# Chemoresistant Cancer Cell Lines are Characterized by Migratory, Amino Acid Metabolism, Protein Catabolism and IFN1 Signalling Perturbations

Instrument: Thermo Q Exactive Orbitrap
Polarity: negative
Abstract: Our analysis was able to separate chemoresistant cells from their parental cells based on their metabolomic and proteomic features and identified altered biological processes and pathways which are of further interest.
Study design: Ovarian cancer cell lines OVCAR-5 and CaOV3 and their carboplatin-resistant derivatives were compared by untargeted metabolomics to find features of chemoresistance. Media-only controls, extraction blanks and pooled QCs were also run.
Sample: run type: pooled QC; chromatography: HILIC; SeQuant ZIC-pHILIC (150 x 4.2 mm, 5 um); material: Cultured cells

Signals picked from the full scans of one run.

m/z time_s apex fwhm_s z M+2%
223.131 410 5.1e5 9 - -
354.002 410 4.5e5 27 - -
352.003 410 4.3e5 30 - -
278.769 410 4.2e5 39 - -
171.139 410 3.8e5 18 - -
563.560 410 2.6e6 75 - -
494.591 410 1.7e6 37 - -
297.816 410 1.1e6 64 - -
401.705 410 1.0e6 61 - -
488.598 410 8.5e5 7 - -
496.589 410 7.8e5 19 - -
559.564 410 6.8e5 62 - -
656.488 410 6.3e5 10 - -
392.723 410 4.3e5 44 - -
585.522 411 5.1e5 38 - -
163.040 411 3.7e5 14 - -
208.884 412 2.1e6 89 - -
490.640 412 8.0e5 56 - -
388.748 412 5.7e5 24 - -
130.931 412 5.4e5 38 - -
306.782 413 3.4e6 69 - -
143.107 413 5.7e5 39 - -
478.293 413 4.1e5 14 - -
588.203 413 3.7e5 15 - -
201.187 414 4.8e5 6 - -
310.778 416 3.4e6 74 - -
399.710 416 2.2e6 61 - -
157.123 416 5.2e5 39 - -
242.175 416 4.5e5 16 - -
397.712 417 2.8e6 61 - -
488.643 417 1.3e6 58 - -
587.200 417 1.1e6 29 - -
579.527 417 6.4e5 24 - -
743.422 417 5.5e5 29 - -
293.175 418 1.3e6 73 - -
171.102 418 7.2e5 25 - -
589.198 418 4.4e5 35 - -
386.749 418 3.9e5 32 - -
315.809 419 6.7e5 17 - -
219.863 419 6.1e5 15 - -
516.330 419 6.0e5 21 - -
89.941 420 5.3e5 16 - -
404.742 420 4.8e5 24 - -
406.740 420 4.2e5 21 - -
486.645 420 1.2e6 56 - -
597.304 420 1.2e6 18 1 -
199.170 420 1.2e6 63 - -
385.234 420 7.3e5 20 1 -
180.871 420 7.3e5 70 - -
301.794 420 6.7e5 20 - -
806.591 420 4.1e5 25 - -
237.124 421 1.2e6 20 - -
281.059 421 9.9e5 11 2 -
299.796 421 6.5e5 13 - -
313.811 421 5.1e5 35 - -
94.980 422 1.3e6 172 - -
527.344 422 9.6e5 16 1 -
154.087 422 7.0e5 14 - -
390.725 422 6.7e5 15 - -
549.270 422 5.7e5 12 - -
741.425 422 5.4e5 20 - -
96.935 423 2.4e6 6 - -
107.934 423 2.2e6 327 - -
391.284 423 2.0e6 12 1 -
448.306 423 1.2e6 11 1 -
585.202 423 1.0e6 31 - -
333.091 423 5.9e5 8 - -
239.140 423 3.9e5 43 - -
200.141 424 5.6e5 5 - -
753.510 424 4.8e5 15 - -
91.022 424 3.7e5 8 - -
171.066 425 3.0e6 5 - -
242.186 425 2.3e6 6 - -
241.996 425 1.7e6 6 - -
110.024 425 1.3e6 5 - -
149.060 425 1.2e6 5 - -
288.156 425 1.2e6 5 - -
407.656 425 1.1e6 7 - -
242.994 425 9.1e5 5 - -
583.524 425 9.0e5 21 - -
238.108 425 7.9e5 50 - -
174.059 425 7.5e5 5 - -
157.087 425 7.4e5 7 - -
221.862 425 6.4e5 30 - -
226.877 425 3.8e5 44 - -
316.726 426 3.5e6 154 - -
405.658 426 3.4e6 29 - -
127.040 426 3.2e6 5 - -
399.666 426 2.9e6 21 - -
492.593 426 2.8e6 29 - -
279.080 426 2.5e6 4 - -
490.595 426 2.3e6 13 - -
823.394 426 1.1e6 6 1 -
581.526 426 1.0e6 13 - -
318.723 426 8.9e5 6 - -
164.035 426 7.2e5 5 - -
226.017 426 6.4e5 4 - -
145.087 426 6.4e5 4 - -
454.663 426 5.3e5 22 - -
514.285 426 4.9e5 5 - -
189.113 426 4.3e5 5 - -
579.215 427 3.0e6 5 1 -
1031.550 427 2.7e6 5 1 -
414.969 427 1.2e6 5 - -
303.869 427 9.9e5 3 - -
241.072 427 9.8e5 9 - -
142.100 427 9.8e5 3 - -
372.155 427 9.6e5 5 - -
769.025 427 9.2e5 5 - -
255.113 427 6.6e5 4 - -
135.092 427 6.4e5 5 - -
416.968 427 6.2e5 5 - -
217.108 427 5.9e5 5 - -
287.161 427 5.2e5 8 - -
135.971 427 5.1e5 3 - -
173.118 427 5.0e5 4 - -
185.082 427 3.9e5 5 - -
707.103 428 2.5e6 5 - -
135.045 428 1.8e6 5 - -
742.140 428 1.7e6 4 - -
203.002 428 1.3e6 4 - -
415.048 428 1.0e6 4 - -
485.625 428 9.9e5 13 - -
572.560 428 9.1e5 14 - -
206.082 428 8.4e5 4 - -
273.132 428 8.0e5 4 - -
375.030 428 8.0e5 7 - -
105.001 428 7.6e5 4 - -
213.076 428 6.3e5 7 - -
464.301 428 5.4e5 5 - -
93.032 428 5.2e5 5 - -
195.044 428 5.2e5 5 - -
729.084 428 4.1e5 5 - -
146.054 428 3.7e5 9 - -
159.056 428 3.7e5 5 - -
808.166 429 3.5e6 4 1 -
220.064 429 3.2e6 4 - -
133.087 429 3.2e6 3 - -
126.002 429 3.0e6 4 - -
526.161 429 3.0e6 4 - -
160.043 429 2.8e6 4 - -
206.045 429 2.6e6 4 - -
157.050 429 2.2e6 5 - -
238.072 429 2.1e6 3 - -
708.108 429 1.9e6 4 - -
188.035 429 1.8e6 3 - -
88.263 429 1.7e6 5 - -
189.542 429 1.6e6 4 - -
328.151 429 1.5e6 4 - -
257.077 429 1.4e6 4 - -
192.981 429 1.2e6 5 - -
156.066 429 1.2e6 4 - -
144.045 429 1.2e6 5 - -
301.979 429 1.1e6 4 - -
142.051 429 1.1e6 5 - -
155.035 429 1.0e6 3 - -
298.189 429 9.5e5 4 - -
145.991 429 9.5e5 3 - -
162.902 429 8.9e5 7 - -
173.045 429 8.3e5 5 - -
151.040 429 7.3e5 5 - -
201.113 429 6.7e5 4 - -
93.034 429 6.5e5 5 - -
474.661 429 6.1e5 7 - -
143.071 429 6.0e5 5 - -
209.093 429 5.6e5 5 - -
352.040 429 4.4e5 4 - -
170.082 429 3.9e5 5 - -
292.801 430 3.1e6 5 - -
257.512 430 2.5e6 17 - -
296.797 430 2.1e6 5 - -
174.023 430 1.8e6 13 - -
456.107 430 1.7e6 4 - -
383.731 430 1.5e6 6 - -
207.865 430 1.5e6 5 - -
144.066 430 1.3e6 5 - -
258.511 430 1.2e6 5 - -
237.960 430 1.2e6 4 - -
637.129 430 1.2e6 4 - -
385.730 430 1.1e6 5 - -
193.007 430 9.1e5 5 - -
184.008 430 6.6e5 5 - -
121.913 430 4.2e5 14 - -
283.801 430 3.2e6 21 - -
306.155 430 1.7e6 11 - -
244.155 430 9.9e5 9 - -
472.664 430 6.5e5 6 - -
289.032 430 3.9e5 5 - -
101.024 430 3.9e5 16 - -
305.763 431 3.1e6 21 - -
483.627 431 1.3e6 19 - -
218.828 431 7.5e5 19 - -
200.165 431 7.1e5 9 - -
465.661 431 6.7e5 19 - -
378.728 431 4.5e5 15 - -
467.659 431 4.0e5 22 - -
394.695 432 2.2e6 20 - -
481.629 432 1.3e6 19 - -
390.699 432 1.1e6 20 - -
574.558 432 4.3e5 24 - -
